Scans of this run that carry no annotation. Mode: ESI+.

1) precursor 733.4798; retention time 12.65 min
188.051(5) 205.088(4)
206.127(4) 207.104(4)
219.093(4) 235.095(11)
279.087(15) 297.094(6)
449.210(4) 505.273(4)
509.231(9) 547.278(4)
561.336(10) 562.343(5)
621.359(23) 622.378(8)
623.367(5) 673.464(8)
674.466(7) 677.422(4)
730.523(8) 733.486(100)

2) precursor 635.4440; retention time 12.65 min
105.073(5) 121.112(3)
134.098(2) 151.077(3)
163.087(3) 182.104(2)
188.050(3) 197.078(3)
204.164(2) 213.139(3)
365.198(3) 373.250(4)
410.178(3) 411.198(5)
521.309(11) 522.314(3)
523.326(12) 524.322(7)
632.474(8) 632.557(2)
633.436(43) 635.450(100)

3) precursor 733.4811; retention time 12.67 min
188.055(2) 207.101(6)
233.082(4) 235.098(10)
251.092(3) 261.074(9)
279.086(32) 280.087(3)
297.096(6) 449.216(6)
505.276(3) 561.338(10)
562.341(8) 617.399(2)
618.407(3) 621.359(13)
622.360(4) 673.464(13)
674.467(8) 730.520(6)
731.523(3) 733.485(100)

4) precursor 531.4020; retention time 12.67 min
105.000(27) 111.116(5)
123.011(10) 134.097(5)
169.192(9) 189.054(4)
191.103(10) 219.099(9)
240.769(4) 253.105(5)
262.252(5) 273.188(19)
274.192(5) 291.199(25)
292.199(5) 345.209(41)
346.220(10) 347.206(6)
384.237(4) 529.378(7)
529.457(5) 531.408(100)

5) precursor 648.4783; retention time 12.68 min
118.120(10) 122.094(19)
184.121(10) 185.123(10)
190.124(35) 286.146(27)
287.142(10) 304.157(10)
305.157(10) 322.162(10)
332.222(18) 358.217(16)
372.235(16) 373.238(11)
378.226(25) 390.246(100)
391.249(47) 392.246(18)
462.281(15) 646.451(10)
646.490(20) 648.481(77)

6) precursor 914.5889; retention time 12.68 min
332.180(7) 351.110(8)
354.165(8) 372.172(12)
400.177(9) 418.189(9)
531.240(7) 577.286(8)
590.238(6) 591.259(14)
621.268(10) 622.269(7)
637.300(8) 638.303(7)
854.574(9) 855.579(8)
856.590(7) 858.612(9)
911.729(9) 912.592(9)
912.646(8) 914.594(100)

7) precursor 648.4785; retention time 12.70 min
122.095(32) 141.040(24)
171.115(18) 217.120(16)
245.118(18) 252.268(14)
276.164(16) 286.143(40)
322.167(31) 350.155(13)
372.234(17) 378.227(29)
379.228(17) 390.246(77)
391.252(27) 392.245(15)
406.223(21) 462.288(17)
520.353(13) 645.475(12)
646.494(21) 648.484(100)

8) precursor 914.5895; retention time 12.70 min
315.092(7) 332.188(10)
344.183(7) 361.191(6)
362.187(8) 372.178(14)
378.199(9) 400.176(13)
418.183(11) 554.316(6)
570.313(7) 577.276(6)
591.258(8) 621.274(11)
742.457(6) 854.570(15)
855.582(12) 856.584(11)
857.602(16) 911.633(8)
912.655(9) 914.594(100)

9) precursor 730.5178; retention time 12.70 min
159.077(14) 189.092(17)
207.100(39) 217.086(15)
233.080(29) 235.097(18)
243.065(16) 251.095(29)
261.080(29) 279.086(100)
280.092(14) 297.098(55)
298.105(18) 353.161(27)
505.272(15) 561.337(44)
562.334(27) 618.399(18)
621.364(30) 673.463(60)
674.464(31) 730.519(89)

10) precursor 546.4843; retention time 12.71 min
134.094(100) 188.048(78)
219.100(84) 298.351(46)
342.363(61) 373.241(44)
396.255(65) 543.398(48)
544.400(40) 544.519(43)

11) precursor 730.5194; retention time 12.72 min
161.100(14) 189.090(15)
207.102(23) 217.087(29)
233.081(34) 251.091(21)
261.073(23) 279.085(100)
280.090(25) 297.094(17)
305.165(14) 561.337(45)
562.344(15) 617.398(16)
618.403(17) 621.361(33)
673.465(49) 674.468(22)
727.524(22) 728.003(16)
728.502(26) 730.519(87)

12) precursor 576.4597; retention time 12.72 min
105.001(15) 134.092(7)
146.114(9) 167.081(7)
219.096(7) 273.191(12)
274.194(9) 291.200(9)
322.186(7) 345.213(8)
449.229(7) 449.769(7)
507.893(7) 531.406(100)
532.411(38) 533.408(17)
535.403(7) 558.490(8)
559.474(7) 573.438(10)
574.393(9) 574.437(6)

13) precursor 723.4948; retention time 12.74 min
247.142(6) 287.244(5)
353.157(5) 356.290(5)
390.239(5) 469.275(11)
470.288(8) 471.282(6)
480.314(6) 495.298(11)
512.364(9) 523.884(5)
532.427(6) 553.391(6)
554.400(8) 590.828(6)
666.534(6) 719.472(5)
720.432(7) 721.401(6)
721.482(9) 723.500(100)

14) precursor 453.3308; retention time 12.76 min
112.022(6) 181.096(7)
187.036(51) 188.037(8)
189.053(6) 205.048(5)
427.232(6) 451.213(4)
451.264(9) 451.374(5)
453.336(100)

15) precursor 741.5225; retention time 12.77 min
153.125(7) 180.086(7)
195.009(7) 250.078(7)
311.263(9) 380.328(7)
388.244(11) 403.350(8)
427.206(7) 560.529(9)
655.493(24) 656.497(16)
657.502(12) 687.462(7)
720.638(7) 737.504(8)
738.531(8) 739.466(7)
739.518(11) 739.571(13)
739.620(8) 741.526(100)

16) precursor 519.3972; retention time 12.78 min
139.058(7) 150.132(8)
188.052(16) 189.053(10)
219.088(11) 237.144(10)
358.224(5) 477.364(5)
516.353(6) 516.439(5)
516.519(9) 517.374(10)
517.454(6) 517.516(5)
517.847(8) 519.402(100)

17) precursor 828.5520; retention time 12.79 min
260.162(10) 295.117(12)
306.170(7) 328.153(6)
334.165(18) 374.160(13)
375.161(8) 448.241(5)
544.280(6) 551.271(8)
656.411(11) 658.431(7)
716.430(10) 717.441(6)
718.451(8) 768.534(19)
769.539(8) 770.551(22)
770.634(6) 771.566(5)
773.541(6) 828.559(100)

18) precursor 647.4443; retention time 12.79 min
190.123(8) 193.049(6)
194.053(5) 211.060(13)
223.143(4) 229.076(8)
286.145(9) 304.152(5)
305.153(4) 322.161(6)
358.214(5) 372.230(6)
378.230(8) 388.232(7)
423.200(11) 424.198(5)
535.326(16) 536.327(9)
632.628(4) 644.504(4)
645.489(7) 647.448(100)

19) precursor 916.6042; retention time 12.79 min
304.120(9) 316.185(9)
321.134(9) 332.183(12)
378.192(13) 400.168(11)
531.232(9) 578.285(8)
591.252(18) 592.267(12)
605.274(12) 607.262(12)
625.219(11) 744.467(8)
749.518(11) 854.568(13)
855.569(9) 856.598(12)
857.607(13) 912.639(10)
914.596(31) 916.608(100)

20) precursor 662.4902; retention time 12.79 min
121.103(6) 122.070(7)
134.090(6) 144.083(6)
188.044(6) 195.117(6)
206.041(8) 308.178(10)
336.180(9) 404.223(7)
420.255(7) 420.307(7)
421.287(8) 448.294(6)
512.876(7) 525.246(7)
550.369(21) 551.383(6)
659.464(16) 660.480(8)
660.546(10) 662.498(100)

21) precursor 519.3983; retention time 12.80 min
134.096(21) 188.053(11)
205.081(5) 237.146(21)
267.217(8) 325.297(6)
435.269(9) 473.392(12)
517.369(26) 517.442(9)
517.532(9) 519.400(100)

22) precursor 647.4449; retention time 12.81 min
149.056(3) 193.050(4)
211.061(8) 212.064(2)
229.071(3) 245.121(2)
258.144(1) 264.273(3)
286.144(3) 304.156(3)
322.166(2) 390.243(2)
405.188(2) 423.199(9)
461.248(3) 475.299(3)
479.260(4) 535.323(21)
536.327(8) 537.329(3)
591.373(2) 647.449(100)

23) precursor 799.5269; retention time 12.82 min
134.098(5) 143.091(6)
243.082(6) 313.268(4)
361.115(5) 439.316(5)
497.309(19) 498.303(10)
499.320(4) 521.301(6)
543.289(7) 544.307(4)
545.291(4) 647.459(7)
648.440(7) 738.536(6)
783.345(5) 795.633(5)
796.525(7) 797.588(6)
797.701(6) 799.534(100)

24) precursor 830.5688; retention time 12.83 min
249.111(12) 277.107(14)
288.161(6) 295.118(22)
296.120(7) 306.167(10)
334.163(26) 335.162(6)
337.130(6) 352.179(8)
374.159(10) 598.409(8)
656.409(8) 658.430(7)
718.454(6) 768.539(12)
769.550(9) 770.550(24)
771.551(9) 773.509(6)
828.559(61) 830.573(100)

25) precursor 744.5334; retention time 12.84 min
118.119(7) 251.091(16)
253.104(6) 285.237(12)
308.152(8) 337.271(10)
380.315(7) 388.230(7)
469.279(12) 520.288(8)
521.303(10) 572.380(6)
587.467(7) 630.398(14)
631.402(8) 632.415(20)
633.407(8) 640.179(7)
709.389(7) 741.540(18)
742.523(46) 744.540(100)

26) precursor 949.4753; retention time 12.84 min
105.074(10) 146.119(17)
537.135(10) 583.127(10)
586.245(10) 605.280(10)
611.164(48) 612.169(49)
613.165(63) 614.175(18)
637.255(11) 645.660(11)
670.179(33) 671.184(55)
671.300(11) 672.182(66)
673.185(76) 674.191(20)
946.603(13) 946.744(11)
947.606(32) 949.482(100)

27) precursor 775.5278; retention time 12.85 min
118.129(8) 134.097(13)
135.115(9) 146.119(16)
147.121(8) 189.014(8)
219.097(8) 285.874(9)
359.266(13) 360.189(7)
490.299(10) 551.288(26)
552.276(7) 585.295(8)
663.415(21) 664.400(11)
665.406(9) 719.472(7)
772.576(7) 773.494(11)
773.592(8) 775.532(100)

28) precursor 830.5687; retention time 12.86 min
277.106(6) 288.158(11)
295.118(11) 306.168(7)
314.138(4) 316.154(7)
334.165(21) 335.165(5)
352.178(14) 353.174(5)
426.252(4) 598.408(4)
658.432(11) 659.434(7)
718.452(4) 719.467(7)
768.541(5) 770.553(23)
771.555(10) 773.521(4)
828.560(34) 830.576(100)

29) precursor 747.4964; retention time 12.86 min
205.088(15) 233.080(12)
251.093(42) 252.094(7)
269.101(9) 469.279(6)
521.305(7) 575.353(13)
576.362(7) 577.390(6)
632.408(5) 635.378(10)
666.530(5) 687.482(12)
688.479(13) 709.383(31)
710.386(18) 711.379(6)
743.519(9) 744.535(34)
745.540(23) 747.498(100)

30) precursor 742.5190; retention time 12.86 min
122.098(8) 189.092(6)
205.086(17) 233.081(7)
234.149(6) 251.091(46)
269.099(13) 374.261(7)
458.251(7) 460.274(7)
463.223(9) 520.283(6)
550.422(6) 575.356(13)
630.399(20) 631.388(9)
632.417(25) 633.413(9)
635.379(11) 687.479(12)
697.200(8) 742.521(100)

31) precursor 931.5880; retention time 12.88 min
503.242(17) 504.243(6)
521.254(11) 565.244(32)
566.247(15) 566.277(14)
567.245(5) 567.284(6)
593.272(36) 594.279(17)
595.283(6) 606.248(5)
607.253(21) 608.254(7)
653.297(38) 654.297(14)
800.546(5) 885.553(8)
886.549(6) 928.614(6)
929.626(7) 931.593(100)

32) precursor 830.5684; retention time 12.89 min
242.156(6) 260.165(5)
270.150(4) 277.105(5)
288.156(7) 289.162(4)
295.117(6) 316.154(8)
332.149(4) 334.164(18)
352.177(4) 531.240(5)
658.424(7) 659.433(4)
710.537(3) 718.449(6)
768.537(6) 770.553(15)
771.551(8) 775.538(3)
828.560(15) 830.575(100)

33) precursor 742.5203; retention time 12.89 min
177.091(5) 205.085(34)
223.097(11) 233.080(17)
251.091(100) 252.095(8)
269.101(16) 308.149(9)
381.229(10) 463.229(11)
493.350(7) 518.265(9)
520.283(8) 553.372(9)
572.389(9) 575.354(15)
630.398(16) 632.412(13)
635.375(16) 686.462(5)
687.484(17) 742.523(85)

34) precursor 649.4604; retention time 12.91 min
149.058(6) 185.080(4)
195.063(12) 213.075(31)
305.169(5) 358.218(5)
372.232(5) 373.236(5)
390.245(35) 391.249(20)
392.248(5) 423.197(6)
477.316(11) 478.321(5)
535.325(12) 536.332(5)
537.338(10) 538.346(6)
589.443(14) 590.444(4)
647.448(70) 649.463(100)

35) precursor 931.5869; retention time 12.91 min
503.244(12) 504.244(5)
521.252(13) 565.244(32)
566.250(16) 567.248(5)
567.295(5) 593.274(41)
594.279(19) 606.244(4)
607.255(17) 608.258(7)
653.293(47) 654.301(12)
655.308(7) 799.554(5)
843.539(4) 885.551(10)
886.552(5) 928.612(18)
929.615(24) 931.594(100)

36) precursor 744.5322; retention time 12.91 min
177.088(5) 187.075(6)
205.086(21) 223.096(16)
233.079(20) 251.091(100)
252.093(14) 269.101(42)
308.148(10) 381.225(6)
463.233(7) 572.393(6)
575.353(22) 630.398(5)
632.406(8) 635.376(14)
684.514(13) 687.478(22)
688.482(8) 709.380(6)
742.520(30) 744.536(62)

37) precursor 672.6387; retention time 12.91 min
146.117(5) 183.138(7)
188.055(7) 219.098(6)
238.181(5) 356.191(5)
388.228(10) 390.249(6)
420.214(6) 436.759(7)
502.348(5) 504.355(5)
557.303(8) 669.513(4)
670.519(8) 670.617(10)
672.640(100)

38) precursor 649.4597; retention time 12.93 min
97.012(7) 167.069(7)
183.119(5) 195.067(6)
211.059(7) 213.076(14)
305.174(9) 358.220(10)
365.196(6) 372.238(10)
390.245(100) 391.246(39)
392.244(11) 423.196(14)
477.321(16) 535.325(25)
536.327(5) 537.342(6)
589.444(13) 590.450(6)
647.445(76) 649.462(86)

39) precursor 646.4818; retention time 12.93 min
149.054(5) 195.063(5)
211.061(4) 213.075(18)
358.218(7) 359.222(5)
372.238(14) 373.240(4)
390.245(100) 391.248(32)
392.242(13) 405.185(4)
423.201(7) 455.334(4)
461.238(4) 477.318(8)
535.323(21) 536.322(4)
587.415(4) 589.440(5)
644.484(7) 646.491(7)

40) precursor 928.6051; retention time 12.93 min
326.176(12) 327.181(8)
344.182(10) 372.180(15)
390.190(18) 391.190(9)
503.242(13) 520.245(7)
521.254(11) 565.244(43)
566.249(23) 566.280(15)
567.291(8) 593.273(32)
594.279(24) 607.255(15)
653.295(53) 654.301(23)
868.586(10) 869.595(8)
885.550(10) 928.609(100)

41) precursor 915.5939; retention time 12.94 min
351.110(16) 387.225(13)
415.221(13) 459.227(11)
477.323(12) 531.238(17)
532.234(20) 559.235(20)
560.235(17) 577.273(19)
591.252(58) 592.256(22)
608.261(12) 625.218(25)
637.298(19) 747.513(15)
860.605(11) 869.555(13)
911.630(27) 912.630(13)
913.632(12) 915.599(100)

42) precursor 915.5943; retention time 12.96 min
134.095(12) 289.209(10)
360.176(14) 433.243(15)
531.243(12) 532.241(15)
559.231(16) 560.243(11)
577.274(22) 591.260(39)
592.265(25) 593.189(12)
625.219(32) 637.298(19)
638.308(14) 639.294(11)
747.502(10) 869.550(17)
870.557(10) 911.631(25)
912.635(22) 915.601(100)

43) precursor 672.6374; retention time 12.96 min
129.060(9) 134.095(8)
146.117(5) 171.114(4)
180.083(4) 188.050(15)
276.311(6) 310.091(5)
339.062(6) 358.211(7)
380.323(4) 390.247(24)
391.246(7) 420.224(7)
442.371(6) 603.263(6)
644.530(6) 670.438(5)
670.510(9) 670.543(14)
670.621(11) 672.644(100)

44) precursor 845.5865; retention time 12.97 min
118.123(12) 122.095(12)
131.088(10) 219.085(11)
283.148(11) 300.160(19)
311.127(9) 318.167(26)
325.662(9) 328.153(10)
346.164(43) 347.171(16)
477.289(9) 549.811(9)
564.274(10) 566.276(19)
567.298(20) 610.404(14)
783.554(27) 842.572(100)
843.576(75) 845.591(60)

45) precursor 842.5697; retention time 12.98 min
122.097(9) 254.155(5)
272.167(7) 300.159(8)
318.168(9) 328.152(9)
346.167(21) 347.168(8)
364.172(10) 365.175(5)
565.235(4) 567.291(12)
568.306(5) 670.428(7)
671.443(4) 730.441(8)
731.476(7) 782.553(20)
783.551(9) 839.498(4)
840.616(5) 842.575(100)

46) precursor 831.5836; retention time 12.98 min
231.108(6) 249.110(7)
250.115(6) 259.098(8)
277.106(25) 278.108(7)
295.118(20) 296.119(9)
314.136(7) 334.163(8)
335.173(6) 337.126(6)
352.182(5) 598.400(6)
607.348(10) 659.432(6)
719.470(14) 768.533(5)
770.557(14) 828.561(20)
829.588(43) 831.592(100)

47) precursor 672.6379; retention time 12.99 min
105.068(8) 160.126(5)
219.090(9) 286.833(6)
339.198(5) 358.223(7)
372.248(7) 390.246(39)
391.247(12) 392.244(10)
421.218(6) 635.513(5)
652.523(5) 656.685(5)
669.535(7) 669.640(7)
669.892(5) 670.339(5)
670.497(7) 670.557(5)
670.619(9) 672.644(100)

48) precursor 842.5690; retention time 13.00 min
122.095(4) 282.149(4)
300.158(9) 310.141(3)
318.169(10) 319.175(4)
328.157(7) 329.155(3)
346.164(22) 347.169(7)
364.173(7) 365.178(3)
567.292(4) 670.429(6)
671.428(4) 722.528(5)
730.444(8) 782.552(12)
783.560(5) 784.560(3)
840.629(3) 842.576(100)

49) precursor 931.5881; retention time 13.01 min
372.180(12) 373.187(8)
390.191(7) 503.244(15)
521.255(10) 522.256(7)
564.235(8) 565.243(35)
566.245(11) 566.291(13)
593.279(38) 594.274(23)
607.256(14) 653.295(34)
654.300(14) 799.545(9)
868.579(10) 869.614(18)
885.553(10) 928.611(67)
929.630(61) 931.595(100)

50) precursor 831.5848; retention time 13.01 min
105.069(7) 134.098(6)
140.048(6) 203.110(6)
249.109(10) 259.097(9)
277.107(21) 278.113(10)
295.117(30) 296.126(8)
334.165(10) 531.242(7)
551.263(11) 553.275(9)
559.221(7) 605.284(7)
719.463(10) 720.469(9)
827.605(6) 828.561(15)
829.581(41) 831.592(100)

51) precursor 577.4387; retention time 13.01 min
204.116(7) 219.096(6)
237.148(9) 268.304(7)
293.241(7) 295.183(23)
296.189(10) 341.215(5)
343.240(8) 372.238(5)
401.176(6) 449.769(7)
502.409(7) 537.226(8)
569.948(7) 574.429(7)
575.424(18) 575.502(8)
577.442(100)

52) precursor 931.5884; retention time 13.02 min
326.181(7) 390.196(10)
503.243(15) 504.245(9)
535.256(7) 565.244(27)
566.256(16) 566.281(14)
593.276(40) 594.277(20)
599.201(7) 607.251(8)
608.257(8) 653.290(31)
654.300(16) 799.540(8)
800.544(8) 868.595(9)
869.630(15) 928.611(45)
929.637(63) 931.593(100)

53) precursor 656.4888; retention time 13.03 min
161.060(15) 179.072(28)
197.079(44) 207.064(41)
225.076(100) 226.080(12)
265.068(12) 337.196(13)
377.195(28) 388.243(15)
432.236(12) 437.210(37)
467.334(40) 468.337(13)
489.317(15) 544.364(29)
546.374(27) 547.375(15)
549.340(74) 601.442(19)
654.485(18) 656.487(85)

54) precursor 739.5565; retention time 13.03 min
134.097(54) 188.053(77)
219.094(20) 252.098(15)
262.142(26) 269.105(14)
276.189(18) 280.151(19)
290.135(20) 308.149(41)
373.234(14) 391.281(13)
575.429(54) 576.434(14)
627.438(14) 630.398(36)
632.406(51) 682.508(15)
683.517(14) 684.513(30)
736.542(14) 739.560(100)

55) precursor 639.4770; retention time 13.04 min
151.076(24) 161.061(15)
178.069(24) 179.069(38)
180.070(11) 188.067(12)
192.087(14) 197.084(23)
207.064(10) 225.074(100)
226.075(10) 243.084(10)
264.121(15) 283.130(9)
337.198(14) 355.213(19)
356.203(10) 372.245(10)
388.233(31) 389.230(13)
467.339(33) 468.336(15)

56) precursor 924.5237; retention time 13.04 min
344.187(12) 367.180(10)
584.214(13) 593.203(15)
594.196(16) 595.193(14)
625.217(86) 626.223(44)
627.217(40) 628.218(21)
642.223(13) 643.232(43)
644.226(15) 645.226(24)
646.230(11) 799.537(11)
869.608(17) 903.514(19)
905.524(13) 921.530(100)
922.007(12) 922.530(56)

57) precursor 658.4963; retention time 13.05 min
151.077(6) 161.059(16)
179.070(23) 189.054(9)
197.081(9) 207.065(42)
225.076(100) 226.081(17)
243.088(7) 377.193(28)
437.215(24) 467.333(10)
489.319(43) 490.321(11)
544.362(11) 546.375(15)
549.340(67) 550.340(16)
601.441(43) 602.448(10)
656.484(31) 658.502(46)

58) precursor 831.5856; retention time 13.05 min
187.115(9) 188.051(8)
214.156(7) 233.116(12)
259.095(8) 277.107(18)
295.120(12) 300.196(6)
332.143(8) 364.195(8)
549.353(9) 552.272(7)
553.286(9) 554.275(8)
608.346(8) 661.460(12)
662.471(11) 719.470(15)
720.488(9) 828.556(21)
829.592(23) 831.594(100)

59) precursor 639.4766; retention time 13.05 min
133.063(14) 151.076(20)
161.060(22) 178.071(26)
179.072(48) 180.074(26)
189.054(11) 197.080(25)
207.063(44) 208.066(12)
225.076(100) 226.081(15)
243.084(24) 282.138(11)
355.211(30) 356.207(17)
358.229(9) 388.229(32)
389.233(21) 467.346(22)
468.338(23) 636.605(14)

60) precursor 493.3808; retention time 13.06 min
188.056(3) 223.127(4)
264.273(4) 269.135(3)
270.145(6) 382.264(3)
448.176(4) 477.288(3)
491.321(4) 493.385(100)

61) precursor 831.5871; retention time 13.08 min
187.116(6) 188.056(7)
249.112(6) 259.094(10)
277.106(20) 278.108(7)
295.122(18) 416.286(6)
477.202(7) 551.261(7)
552.275(9) 555.287(7)
640.466(6) 661.461(13)
661.517(7) 719.468(22)
720.479(9) 722.490(9)
752.553(6) 828.672(6)
829.588(21) 831.594(100)

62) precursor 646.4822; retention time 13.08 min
121.101(5) 124.082(3)
135.114(5) 145.098(6)
211.756(3) 233.027(3)
261.046(3) 282.276(4)
357.204(4) 358.217(10)
372.237(10) 374.246(6)
377.349(4) 388.234(4)
389.234(6) 390.246(100)
391.249(36) 392.253(8)
393.256(5) 632.008(3)
643.444(4) 644.477(5)

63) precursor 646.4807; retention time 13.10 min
111.028(5) 140.052(11)
173.130(8) 178.069(6)
222.096(6) 243.170(5)
262.256(5) 340.210(5)
357.207(5) 358.215(7)
359.225(6) 362.175(5)
372.235(24) 373.236(6)
389.234(7) 390.246(100)
391.248(34) 392.246(11)
506.469(5) 535.328(8)
643.438(11) 646.482(5)

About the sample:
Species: Cyanobacteria
Mass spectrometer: maXis
Preparation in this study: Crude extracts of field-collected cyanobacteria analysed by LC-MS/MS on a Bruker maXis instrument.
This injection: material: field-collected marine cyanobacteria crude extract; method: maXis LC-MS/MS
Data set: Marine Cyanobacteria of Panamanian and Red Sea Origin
